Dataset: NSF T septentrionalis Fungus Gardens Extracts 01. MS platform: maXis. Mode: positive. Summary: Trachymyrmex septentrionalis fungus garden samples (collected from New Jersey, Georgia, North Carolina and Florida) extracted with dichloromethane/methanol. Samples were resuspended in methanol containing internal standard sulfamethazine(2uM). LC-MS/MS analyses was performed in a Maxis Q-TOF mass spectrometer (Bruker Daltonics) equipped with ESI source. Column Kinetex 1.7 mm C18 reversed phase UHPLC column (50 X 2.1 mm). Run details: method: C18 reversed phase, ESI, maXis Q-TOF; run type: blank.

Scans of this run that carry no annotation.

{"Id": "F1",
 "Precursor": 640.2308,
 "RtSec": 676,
 "mzs": [237.078, 238.081, 239.078, 311.095, 299.073, 237.131, 576.548, 583.547, 236.025, 638.650, 581.368, 638.127, 553.423, 365.036, 207.036, 637.709, 223.067, 637.119, 252.267, 221.074, 241.095],
 "intensities": [100, 34, 23, 11, 7, 6, 6, 6, 6, 6, 5, 4, 4, 4, 4, 3, 3, 3, 3, 3, 2]}

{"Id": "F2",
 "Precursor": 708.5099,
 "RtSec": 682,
 "mzs": [607.390, 495.266, 551.329, 663.462, 664.451, 496.262, 552.322, 553.325, 705.441, 384.159, 318.290, 664.504, 608.392, 687.448, 633.211, 253.086, 546.186, 285.025, 449.389, 665.469, 429.076, 687.550, 395.238, 300.057, 705.489, 559.523, 705.689, 699.467, 571.369, 609.412, 667.574, 607.297, 602.149, 658.718, 690.686, 590.492],
 "intensities": [100, 89, 42, 31, 19, 16, 14, 14, 12, 12, 9, 9, 9, 9, 8, 8, 8, 8, 8, 8, 8, 8, 8, 8, 7, 7, 7, 7, 7, 7, 6, 6, 6, 6, 6, 5]}

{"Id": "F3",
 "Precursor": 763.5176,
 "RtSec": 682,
 "mzs": [299.062, 502.408, 301.060, 417.035, 360.031, 359.029, 361.025, 415.035, 300.066, 357.064, 239.098, 500.394, 225.042, 355.068, 281.048, 673.543, 760.608, 498.392, 226.042, 356.068, 241.094, 302.064, 506.092, 416.036, 362.028, 431.095, 343.017, 761.616, 674.542, 358.074, 282.050, 286.010, 484.400, 675.539, 315.111, 229.026],
 "intensities": [100, 71, 52, 51, 47, 43, 41, 38, 36, 35, 32, 32, 31, 31, 30, 28, 25, 24, 23, 21, 21, 21, 20, 19, 19, 19, 18, 17, 16, 15, 15, 14, 14, 14, 14, 12]}

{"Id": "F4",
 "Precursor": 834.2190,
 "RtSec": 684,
 "mzs": [355.069, 356.070, 299.062, 359.026, 223.064, 371.101, 357.069, 225.041, 429.088, 281.050, 285.009, 300.062, 341.014, 297.083, 342.016, 430.094, 372.101, 224.063, 301.059, 343.012, 779.204, 373.086, 266.996, 358.073, 360.033, 207.034, 431.091, 239.098, 780.208, 361.027, 282.056, 445.120, 286.008, 268.000, 227.032, 268.982],
 "intensities": [100, 42, 38, 25, 24, 21, 21, 18, 16, 14, 14, 12, 9, 9, 8, 7, 7, 7, 7, 6, 6, 6, 5, 5, 5, 4, 4, 3, 3, 3, 3, 3, 3, 3, 3, 2]}

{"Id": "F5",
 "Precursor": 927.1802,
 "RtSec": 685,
 "mzs": [869.219, 871.216, 870.222, 922.751, 872.215, 355.068, 923.755, 923.009, 924.763, 873.224, 924.016, 429.086, 371.104, 430.092, 359.026, 223.068, 869.710, 359.050, 923.076, 300.062, 923.599, 839.526, 357.063, 299.061, 870.730, 867.704, 285.012, 356.072, 646.491, 549.486, 603.527, 432.173, 705.452, 341.029, 610.984, 866.700],
 "intensities": [100, 53, 52, 16, 16, 15, 12, 11, 9, 8, 8, 6, 5, 4, 4, 3, 3, 3, 3, 3, 3, 3, 3, 3, 3, 3, 3, 3, 3, 2, 2, 2, 2, 2, 2, 2]}

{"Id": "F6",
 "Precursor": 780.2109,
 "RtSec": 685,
 "mzs": [357.068, 355.072, 356.071, 361.026, 780.205, 285.008, 301.059, 359.026, 373.100, 299.063, 431.087, 223.062, 358.074, 286.017, 360.030, 359.060, 430.083, 287.007, 432.086, 342.023, 283.048, 429.090, 778.664, 239.093, 225.072, 343.017, 268.999, 447.140, 363.033, 225.034, 777.648, 302.060, 296.099, 282.072, 776.617, 224.063],
 "intensities": [100, 94, 79, 77, 57, 52, 52, 51, 48, 47, 46, 37, 36, 32, 31, 30, 28, 26, 22, 21, 21, 21, 21, 20, 18, 17, 16, 15, 15, 15, 15, 15, 14, 14, 14, 14]}

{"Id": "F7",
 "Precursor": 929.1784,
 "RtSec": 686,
 "mzs": [869.224, 871.219, 870.222, 872.226, 873.230, 870.724, 357.074, 925.771, 281.050, 355.069, 429.104, 871.709, 869.721, 358.069, 874.215, 227.018, 283.053, 276.829, 857.742, 431.097, 549.489, 924.798, 603.531, 869.781, 224.062, 221.080, 677.447, 297.081, 573.918, 361.029, 769.604, 685.004, 296.096, 239.101, 868.032, 871.482],
 "intensities": [100, 90, 73, 40, 14, 13, 11, 8, 7, 7, 6, 6, 5, 5, 5, 4, 4, 4, 4, 4, 4, 4, 4, 4, 4, 4, 3, 3, 3, 3, 3, 3, 3, 3, 3, 3]}

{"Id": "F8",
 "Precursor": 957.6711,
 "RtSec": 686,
 "mzs": [899.701, 900.729, 895.746, 898.771, 896.746, 953.778, 894.733, 901.745, 893.689, 621.487, 629.493, 955.781, 301.213, 897.728, 954.795, 352.254, 321.276, 780.222, 351.246, 900.291, 281.247, 375.245, 299.133, 464.216, 455.274, 887.666, 888.705, 902.722, 870.194, 357.074, 871.200, 882.317, 825.604, 953.724, 781.202, 779.198],
 "intensities": [100, 53, 50, 37, 34, 30, 29, 28, 22, 21, 19, 18, 14, 13, 13, 12, 12, 12, 11, 11, 11, 11, 10, 10, 10, 9, 9, 9, 9, 8, 8, 8, 8, 8, 8, 8]}

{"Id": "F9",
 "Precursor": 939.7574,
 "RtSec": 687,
 "mzs": [939.769, 871.222, 872.219, 869.227, 870.219, 937.780, 937.733, 871.265, 684.530, 881.730, 279.084, 188.030, 225.143, 466.342, 413.219, 515.332, 491.333, 480.282, 617.124, 827.727, 368.327, 824.654, 375.984, 247.234, 905.506, 936.693, 447.100, 711.564, 870.134, 355.070, 550.515, 593.446, 575.492, 660.346, 655.456, 336.222],
 "intensities": [100, 48, 31, 30, 30, 30, 28, 19, 19, 18, 18, 17, 17, 16, 16, 15, 15, 15, 15, 15, 14, 13, 13, 13, 13, 13, 12, 12, 12, 12, 12, 12, 12, 11, 11, 11]}

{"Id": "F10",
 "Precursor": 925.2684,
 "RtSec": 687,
 "mzs": [922.012, 921.751, 922.752, 923.016, 923.759, 371.101, 445.115, 355.072, 920.741, 869.217, 870.230, 430.099, 359.025, 221.083, 429.093, 921.841, 223.062, 869.733, 446.125, 373.094, 431.098, 372.092, 871.213, 356.095, 489.056, 356.062, 370.129, 299.057, 867.701, 622.536, 923.674, 563.063, 357.064, 580.120],
 "intensities": [100, 60, 48, 33, 26, 8, 7, 6, 6, 6, 6, 5, 5, 5, 4, 4, 4, 4, 4, 4, 4, 4, 4, 3, 3, 3, 3, 3, 3, 3, 2, 2, 2, 2]}

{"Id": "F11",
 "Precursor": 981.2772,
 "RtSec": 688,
 "mzs": [429.086, 355.070, 921.751, 239.094, 430.088, 299.064, 356.071, 919.736, 923.763, 300.062, 359.025, 281.053, 225.041, 416.043, 503.104, 361.020, 920.751, 433.229, 415.043, 503.143, 221.086, 475.002, 357.074, 417.032, 432.094, 979.610, 302.055, 431.090, 360.022, 226.049, 266.996, 431.220, 313.119, 418.039, 925.767, 399.004],
 "intensities": [100, 91, 79, 76, 66, 59, 57, 48, 47, 47, 45, 44, 40, 38, 38, 34, 32, 29, 27, 24, 23, 22, 20, 20, 18, 18, 17, 17, 17, 16, 16, 15, 15, 15, 15, 15]}

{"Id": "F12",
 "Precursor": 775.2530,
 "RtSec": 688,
 "mzs": [355.067, 356.073, 373.100, 371.112, 772.769, 429.090, 357.061, 359.025, 300.069, 431.082, 227.043, 281.051, 299.066, 430.090, 693.999, 193.080, 360.029, 239.094, 372.099, 483.221, 719.571, 225.058, 493.230, 302.056, 287.009, 407.272, 518.526, 529.963, 228.147, 286.010, 694.994, 223.069, 493.386, 303.018, 266.996, 301.053],
 "intensities": [100, 36, 25, 22, 22, 22, 21, 20, 19, 18, 18, 15, 14, 14, 14, 13, 13, 13, 13, 12, 12, 12, 11, 11, 10, 10, 10, 10, 10, 10, 9, 9, 9, 9, 9, 9]}

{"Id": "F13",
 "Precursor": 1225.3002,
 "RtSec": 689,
 "mzs": [415.032, 355.074, 371.101, 356.073, 357.046, 416.033, 447.122, 359.023, 360.030, 372.101, 489.055, 506.096, 358.064, 505.093, 429.080, 299.054, 504.115, 418.036, 490.054, 431.065, 434.065, 580.109, 433.054, 563.078, 509.113, 373.095, 432.070, 300.055, 476.018, 430.094, 450.121, 374.088, 417.033, 357.134, 415.089, 420.025],
 "intensities": [100, 87, 76, 64, 54, 46, 38, 36, 33, 33, 33, 32, 30, 30, 29, 29, 27, 27, 25, 23, 21, 20, 19, 19, 18, 17, 17, 17, 16, 15, 15, 14, 14, 14, 14, 13]}

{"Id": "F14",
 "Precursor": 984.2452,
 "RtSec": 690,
 "mzs": [239.094, 299.063, 281.052, 355.068, 225.043, 415.039, 221.085, 301.061, 357.071, 475.007, 489.058, 504.109, 360.023, 563.087, 359.030, 356.077, 429.086, 922.758, 921.756, 564.067, 416.037, 503.097, 549.017, 919.749, 341.021, 223.063, 300.061, 505.095, 432.082, 430.104, 297.099, 491.052, 417.035, 207.029, 920.738, 371.098],
 "intensities": [100, 98, 94, 79, 71, 70, 68, 67, 64, 63, 60, 58, 57, 56, 52, 51, 51, 48, 38, 38, 36, 33, 33, 33, 32, 32, 32, 31, 26, 26, 24, 24, 23, 22, 22, 21]}

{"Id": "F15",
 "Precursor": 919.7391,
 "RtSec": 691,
 "mzs": [919.740, 617.514, 639.491, 603.537, 618.512, 599.499, 355.077, 601.519, 605.540, 790.003, 319.230, 641.491, 619.514, 295.100, 637.491, 678.978, 279.229, 602.533, 917.649, 917.747, 265.254, 638.487, 882.776, 400.980, 363.250, 906.777, 241.189, 859.038, 681.543, 873.527, 289.239, 319.163, 831.051, 247.241, 678.018, 789.951],
 "intensities": [100, 21, 19, 13, 12, 10, 9, 8, 6, 6, 6, 5, 5, 5, 5, 4, 4, 4, 4, 4, 4, 4, 4, 3, 3, 3, 3, 3, 3, 3, 3, 3, 3, 2, 2, 2]}

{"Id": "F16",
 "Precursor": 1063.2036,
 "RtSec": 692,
 "mzs": [1003.244, 1005.243, 1004.247, 1006.248, 1007.243, 1008.245, 1009.250, 356.074, 541.104],
 "intensities": [100, 85, 75, 61, 32, 11, 3, 2, 2]}

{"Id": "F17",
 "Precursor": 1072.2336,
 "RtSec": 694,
 "mzs": [1004.244, 541.125, 1005.247, 1003.244, 542.121, 543.116, 1006.240, 355.071, 507.093, 1007.251, 615.143, 1008.239, 359.025, 429.085, 467.098, 1011.227, 445.129, 616.132, 582.111, 356.072, 430.094, 1010.267, 299.060, 508.090, 691.160, 1009.254, 581.117, 468.093, 415.024, 545.177, 372.102, 221.086, 286.043, 342.010, 402.985, 771.580],
 "intensities": [100, 88, 78, 76, 57, 41, 33, 31, 27, 23, 22, 20, 20, 18, 17, 16, 15, 15, 14, 12, 12, 12, 12, 11, 10, 10, 10, 10, 9, 9, 8, 8, 8, 7, 7, 7]}

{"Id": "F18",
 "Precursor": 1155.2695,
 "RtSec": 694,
 "mzs": [1153.268, 1155.258, 355.070, 357.074, 223.061, 356.078, 430.094, 361.031, 301.054, 299.058, 224.066, 207.028, 431.080, 371.099, 373.100, 416.042, 358.085, 376.095, 373.074, 445.126, 1005.268, 297.094, 1003.245, 250.973, 1129.605, 225.035, 447.116, 699.065, 434.073, 289.012, 344.007, 227.040, 921.010, 934.749, 573.183, 429.079],
 "intensities": [100, 77, 28, 16, 14, 13, 11, 10, 10, 10, 8, 8, 8, 7, 7, 7, 6, 6, 6, 6, 6, 6, 5, 5, 5, 5, 5, 5, 4, 4, 4, 4, 4, 4, 4, 4]}

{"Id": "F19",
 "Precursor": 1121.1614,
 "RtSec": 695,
 "mzs": [1005.244, 1003.237, 1004.251, 1006.247, 1003.304, 1007.231, 1007.269, 933.706, 279.068, 1089.238, 841.224, 1009.188, 301.057, 291.177, 917.920, 1099.012, 908.070, 1003.388, 955.370, 1003.562, 1063.211, 922.781, 897.719, 1121.151, 1008.233, 1006.116, 299.060, 896.734, 906.076, 341.009, 1067.185, 730.926],
 "intensities": [100, 59, 58, 46, 33, 18, 13, 12, 11, 11, 10, 10, 10, 9, 8, 7, 7, 6, 6, 6, 6, 6, 6, 6, 6, 5, 5, 5, 4, 4, 4, 3]}

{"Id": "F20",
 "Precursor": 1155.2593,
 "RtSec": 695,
 "mzs": [1155.272, 1153.254, 431.086, 357.074, 430.106, 356.081, 301.058, 432.085, 227.038, 418.025, 896.739, 299.059, 429.101, 239.096, 433.078, 344.968, 296.111, 373.130, 1153.431, 358.082, 435.075, 1038.966, 223.059, 449.093, 302.056, 343.020, 372.109, 403.992, 286.042, 355.068, 418.993, 1123.139, 870.731, 503.111, 553.017, 402.255],
 "intensities": [100, 52, 22, 20, 14, 14, 12, 12, 10, 10, 10, 9, 8, 8, 8, 7, 7, 7, 7, 7, 6, 6, 6, 6, 6, 6, 6, 6, 6, 5, 5, 5, 5, 5, 5, 5]}

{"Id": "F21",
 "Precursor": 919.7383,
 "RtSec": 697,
 "mzs": [919.736, 355.070, 637.485, 617.510, 639.500, 917.735, 474.998, 641.519, 281.049, 225.043, 299.061, 640.520, 317.206, 602.522, 789.990, 640.496, 604.538, 429.091, 419.408, 638.489, 204.171, 279.232, 319.221, 601.508, 221.088, 475.374, 605.533, 351.254, 563.062, 623.502, 697.463, 599.504, 280.231, 598.511, 603.558, 615.502],
 "intensities": [100, 12, 11, 8, 7, 6, 5, 5, 4, 4, 4, 4, 4, 4, 4, 3, 3, 3, 3, 3, 3, 3, 3, 3, 3, 3, 3, 2, 2, 2, 2, 2, 2, 2, 2, 2]}

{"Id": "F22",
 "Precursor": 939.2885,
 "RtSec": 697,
 "mzs": [355.071, 371.099, 359.028, 237.081, 429.088, 299.064, 356.069, 357.070, 238.079, 431.084, 360.031, 373.085, 225.044, 430.093, 361.028, 937.743, 300.072, 432.087, 285.013, 311.098, 445.121, 281.051, 419.996, 266.997, 358.074, 223.070, 503.105, 374.076, 239.074, 241.093, 877.726, 343.019, 372.105, 400.982, 301.061, 737.484],
 "intensities": [100, 65, 60, 60, 58, 56, 50, 33, 28, 26, 23, 23, 21, 21, 20, 18, 16, 16, 16, 16, 15, 13, 12, 12, 12, 11, 11, 11, 10, 10, 10, 10, 9, 9, 8, 8]}

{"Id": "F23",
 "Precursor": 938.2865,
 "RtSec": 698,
 "mzs": [355.071, 237.080, 429.087, 359.030, 299.062, 371.102, 356.071, 357.067, 431.087, 430.095, 285.012, 341.015, 281.052, 223.062, 300.061, 239.098, 372.103, 415.035, 297.082, 809.634, 373.087, 445.126, 225.049, 360.023, 934.709, 241.088, 342.025, 238.082, 877.736, 361.029, 286.006, 311.107, 343.015, 447.114, 934.747, 599.497],
 "intensities": [100, 49, 42, 33, 33, 25, 23, 20, 13, 13, 12, 12, 12, 11, 10, 10, 10, 9, 9, 7, 6, 6, 6, 6, 6, 6, 5, 5, 5, 5, 5, 4, 4, 4, 4, 4]}

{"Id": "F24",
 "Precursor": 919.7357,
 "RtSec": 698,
 "mzs": [919.736, 639.489, 637.476, 603.534, 319.223, 299.063, 625.506, 917.738, 285.005, 317.213, 601.517, 790.011, 233.223, 617.524, 355.082, 605.540, 263.233, 657.995, 356.073, 371.108, 611.484, 618.506, 641.510, 467.383, 604.527, 578.164, 790.987, 283.243, 259.241, 616.522, 602.528, 745.055, 320.220, 279.230, 619.513, 744.444],
 "intensities": [100, 12, 9, 8, 8, 8, 6, 5, 5, 5, 4, 4, 4, 4, 4, 4, 3, 3, 3, 3, 3, 3, 3, 3, 3, 3, 3, 3, 3, 3, 3, 3, 3, 3, 3, 3]}

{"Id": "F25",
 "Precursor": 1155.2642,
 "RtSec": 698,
 "mzs": [1155.262, 1153.267, 356.069, 355.071, 357.067, 371.095, 299.060, 430.086, 359.023, 301.060, 429.092, 431.083, 372.099, 429.333, 287.014, 224.066, 298.080, 568.348, 434.077, 225.039, 358.078, 375.105, 241.095, 1152.280, 300.063, 285.006, 434.048, 373.100, 267.000, 269.977, 344.000, 360.037, 265.186, 481.278, 428.996, 285.026],
 "intensities": [100, 90, 45, 39, 34, 14, 12, 10, 9, 9, 9, 9, 9, 9, 9, 7, 7, 7, 7, 7, 7, 7, 7, 6, 6, 6, 6, 6, 6, 6, 5, 5, 5, 5, 5, 5]}

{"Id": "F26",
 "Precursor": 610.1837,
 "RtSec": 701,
 "mzs": [355.068, 285.010, 356.072, 299.061, 266.999, 239.095, 300.060, 344.979, 357.072, 415.042, 303.017, 221.084, 281.050, 287.007, 304.024, 374.085, 326.966, 268.984, 418.991, 268.002, 420.981, 400.989, 283.021, 286.004, 240.105, 269.982, 373.074, 419.991, 420.019, 433.046, 466.319, 401.024, 416.033, 359.013, 608.457, 373.094],
 "intensities": [100, 42, 39, 37, 34, 33, 22, 22, 20, 18, 18, 17, 17, 13, 12, 11, 11, 11, 10, 9, 9, 9, 8, 8, 7, 7, 6, 6, 6, 6, 6, 6, 6, 5, 5, 5]}

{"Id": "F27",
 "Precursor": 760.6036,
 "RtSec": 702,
 "mzs": [673.536, 500.388, 760.603, 502.399, 674.545, 439.297, 583.388, 351.224, 643.533, 239.093, 686.592, 758.594, 451.393, 278.193, 704.559, 758.749, 281.046, 758.558, 498.390, 484.408, 346.243, 301.059, 461.028, 480.359, 714.509, 675.557, 703.561, 756.661, 272.250, 758.469, 361.020, 447.339, 735.023, 657.540, 537.440, 671.527],
 "intensities": [100, 43, 41, 31, 24, 19, 19, 18, 18, 17, 17, 16, 16, 15, 15, 14, 14, 13, 13, 13, 12, 12, 11, 11, 11, 10, 10, 9, 9, 9, 9, 9, 9, 8, 8, 8]}

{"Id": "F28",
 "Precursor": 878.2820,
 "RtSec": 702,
 "mzs": [237.080, 238.079, 239.078, 311.098, 312.096, 221.082, 385.118, 618.511, 223.070, 197.091, 333.254],
 "intensities": [100, 31, 15, 11, 3, 3, 3, 3, 3, 2, 2]}

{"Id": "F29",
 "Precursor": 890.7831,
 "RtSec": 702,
 "mzs": [617.507, 577.521, 233.227, 591.500, 589.478, 618.525, 319.232, 575.503, 578.513, 637.468, 261.224, 619.528, 313.268, 335.257, 615.501, 613.468, 314.262, 816.527, 239.239, 195.166, 355.184, 581.553, 887.763, 339.302, 673.534, 887.724, 279.233, 297.241, 321.004, 571.503, 604.576, 352.250, 321.253, 369.005, 577.573, 577.464],
 "intensities": [100, 88, 49, 45, 43, 43, 40, 40, 39, 38, 37, 29, 28, 26, 25, 25, 22, 20, 19, 19, 19, 19, 19, 18, 18, 18, 17, 16, 16, 16, 16, 15, 15, 15, 15, 15]}

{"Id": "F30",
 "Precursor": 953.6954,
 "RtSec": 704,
 "mzs": [895.738, 896.751, 893.737, 897.763, 894.732, 898.760, 400.223, 787.635, 557.449, 826.665, 339.280, 872.656, 343.292, 506.042, 671.469, 429.289, 343.010, 823.696, 294.210, 899.710, 571.477, 883.752, 699.519, 935.124, 597.499, 675.229, 517.391, 493.397, 951.757, 729.596, 885.683, 692.961, 841.143, 839.659, 896.630, 909.636],
 "intensities": [100, 69, 60, 42, 31, 16, 16, 13, 13, 12, 11, 10, 9, 9, 8, 8, 8, 8, 8, 8, 8, 8, 8, 8, 7, 7, 7, 7, 7, 7, 7, 6, 6, 6, 6, 6]}

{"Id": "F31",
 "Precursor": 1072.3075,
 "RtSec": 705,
 "mzs": [355.069, 371.100, 429.089, 299.061, 359.028, 356.070, 430.091, 445.119, 373.096, 357.069, 372.105, 281.047, 431.087, 361.025, 341.016, 300.062, 285.007, 360.029, 297.080, 446.122, 225.040, 415.038, 374.086, 358.071, 239.092, 503.115, 447.115, 223.065, 286.007, 489.060, 227.022, 504.105, 432.084, 302.065, 282.049, 303.021],
 "intensities": [100, 56, 48, 42, 37, 36, 26, 24, 23, 18, 16, 12, 11, 11, 11, 10, 10, 10, 9, 8, 7, 6, 6, 6, 6, 6, 5, 5, 5, 4, 4, 4, 3, 3, 3, 3]}

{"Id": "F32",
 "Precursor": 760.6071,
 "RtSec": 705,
 "mzs": [673.536, 674.534, 760.600, 502.411, 686.569, 359.026, 498.385, 675.564, 619.449, 687.576, 684.562, 416.031, 237.078, 298.922, 467.801, 501.313, 758.641, 378.197, 475.009, 328.992, 500.390, 625.587, 411.253, 699.528, 499.380, 360.031, 671.532, 728.969, 482.387, 441.263, 499.029, 277.178, 675.524, 708.446, 504.105, 737.506],
 "intensities": [100, 61, 33, 25, 21, 20, 18, 17, 16, 15, 15, 14, 14, 13, 13, 12, 12, 12, 12, 11, 11, 11, 11, 11, 11, 10, 10, 9, 9, 9, 9, 9, 9, 9, 8, 8]}

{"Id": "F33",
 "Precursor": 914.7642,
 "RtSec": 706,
 "mzs": [603.541, 617.522, 784.621, 599.498, 601.517, 616.507, 615.497, 911.715, 912.761, 826.657, 598.487, 435.293, 243.204, 911.219, 301.059, 358.070, 914.751, 433.088, 304.055, 247.238, 297.102, 825.647, 799.600, 207.140, 783.621, 554.004, 221.079, 632.384, 337.159, 604.538, 251.087, 377.064, 317.248, 419.026, 307.265, 338.281],
 "intensities": [100, 59, 55, 44, 38, 36, 35, 31, 31, 30, 29, 27, 26, 25, 24, 24, 23, 23, 20, 20, 20, 19, 19, 19, 19, 18, 17, 17, 17, 17, 16, 16, 16, 16, 16, 16]}

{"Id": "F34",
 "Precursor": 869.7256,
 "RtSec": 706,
 "mzs": [869.722, 867.680, 355.071, 402.955, 238.086, 203.131, 225.056, 867.797, 401.671, 265.245, 671.148, 867.645, 564.548, 277.215, 472.364, 594.286, 359.027, 190.896, 299.066, 549.014, 823.547, 615.491, 357.068, 696.715, 358.076, 578.504, 449.315, 865.757, 717.576, 262.932, 547.285, 576.258, 740.532, 323.122, 606.482, 563.448],
 "intensities": [100, 14, 10, 10, 9, 8, 8, 8, 8, 8, 8, 8, 8, 7, 7, 7, 7, 7, 7, 6, 6, 6, 6, 6, 6, 6, 5, 5, 5, 5, 5, 5, 5, 5, 5, 5]}

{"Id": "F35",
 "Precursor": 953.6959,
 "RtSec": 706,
 "mzs": [895.735, 896.740, 893.726, 897.740, 894.713, 693.028, 886.731, 891.701, 951.590, 523.468, 890.704, 931.114, 924.657, 951.768, 950.730, 855.716, 403.155, 376.154, 550.497, 281.051, 317.182, 429.075, 899.688, 923.870, 356.052, 881.091, 791.612, 766.597, 464.341, 893.059, 335.261, 374.196, 949.726, 272.128, 389.252, 551.480],
 "intensities": [100, 83, 56, 28, 13, 11, 10, 9, 9, 9, 9, 8, 8, 8, 7, 7, 7, 7, 7, 7, 7, 7, 7, 7, 6, 6, 6, 6, 6, 6, 5, 5, 5, 5, 5, 5]}

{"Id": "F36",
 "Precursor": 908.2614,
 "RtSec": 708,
 "mzs": [429.087, 355.073, 299.065, 281.049, 356.074, 359.027, 225.048, 431.085, 430.085, 357.072, 361.025, 239.094, 904.682, 341.018, 631.249, 300.065, 474.998, 360.052, 221.083, 343.014, 417.032, 303.204, 373.076, 415.036, 710.232, 401.002, 360.028, 226.049, 303.020, 227.027, 432.090, 563.066, 355.172, 339.301, 301.104, 554.234],
 "intensities": [100, 98, 57, 56, 55, 49, 37, 37, 32, 31, 29, 26, 25, 25, 21, 20, 20, 20, 18, 18, 17, 17, 16, 16, 15, 14, 14, 14, 13, 13, 13, 13, 11, 11, 11, 11]}

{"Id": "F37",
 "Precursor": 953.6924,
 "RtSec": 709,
 "mzs": [895.736, 893.718, 896.737, 897.732, 894.735, 894.700, 240.099, 894.883, 951.794, 839.199, 478.950, 823.669, 899.714, 361.016, 307.257, 619.555, 893.806, 400.223, 919.701, 895.656, 573.474, 884.736, 618.448, 895.837, 359.035, 417.959, 609.456, 918.508, 951.680, 895.338, 896.810, 898.750, 904.157, 949.746, 933.782, 831.679],
 "intensities": [100, 89, 61, 37, 23, 17, 13, 13, 12, 12, 12, 11, 11, 11, 11, 11, 10, 10, 10, 10, 10, 9, 9, 9, 9, 9, 9, 9, 9, 9, 8, 8, 8, 8, 8, 7]}

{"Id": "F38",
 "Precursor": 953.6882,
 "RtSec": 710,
 "mzs": [895.736, 896.742, 893.715, 894.716, 897.735, 951.742, 894.765, 898.762, 400.225, 950.762, 549.464, 881.750, 371.246, 534.961, 252.095, 204.988, 300.061, 476.222, 811.629, 606.395, 356.077, 427.109, 705.503, 950.833, 893.644, 412.283, 550.486, 572.458, 821.421, 771.191, 895.870, 893.081, 936.735, 373.237, 914.664, 871.671],
 "intensities": [100, 71, 59, 36, 30, 21, 19, 15, 12, 11, 11, 10, 9, 9, 9, 9, 8, 8, 8, 8, 7, 7, 7, 7, 7, 7, 7, 7, 7, 6, 6, 6, 6, 6, 6, 6]}

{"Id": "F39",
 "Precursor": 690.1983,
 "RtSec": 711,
 "mzs": [431.085, 432.090, 357.066, 361.027, 358.066, 430.091, 356.075, 433.088, 362.028, 363.025, 355.069, 343.014, 240.100, 359.030, 239.094, 241.093, 360.032, 301.056, 429.090, 221.084, 359.066, 227.036, 300.060, 299.065, 420.990, 360.070, 344.016, 225.045, 478.005, 341.014, 223.083, 222.085, 687.206, 224.069, 342.017, 492.051],
 "intensities": [100, 89, 69, 59, 54, 43, 38, 37, 35, 35, 33, 29, 27, 26, 25, 25, 24, 23, 22, 20, 20, 20, 18, 16, 16, 14, 13, 13, 12, 11, 11, 10, 10, 9, 9, 9]}

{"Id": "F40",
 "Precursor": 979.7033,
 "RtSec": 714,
 "mzs": [922.750, 921.749, 920.736, 919.737, 431.213, 299.062, 923.758, 976.726, 917.726, 979.694, 319.237, 371.111, 429.117, 599.492, 625.478, 341.014, 431.090, 297.077, 415.046, 327.230, 908.736, 432.330, 895.747, 355.069, 925.783, 729.638, 405.210, 512.955, 591.490, 461.348, 933.684, 923.688, 268.220, 549.511, 430.082, 725.437],
 "intensities": [100, 80, 57, 43, 32, 30, 29, 26, 20, 20, 18, 16, 16, 16, 16, 16, 16, 15, 15, 14, 14, 14, 13, 12, 12, 12, 11, 11, 11, 11, 11, 10, 10, 10, 10, 10]}
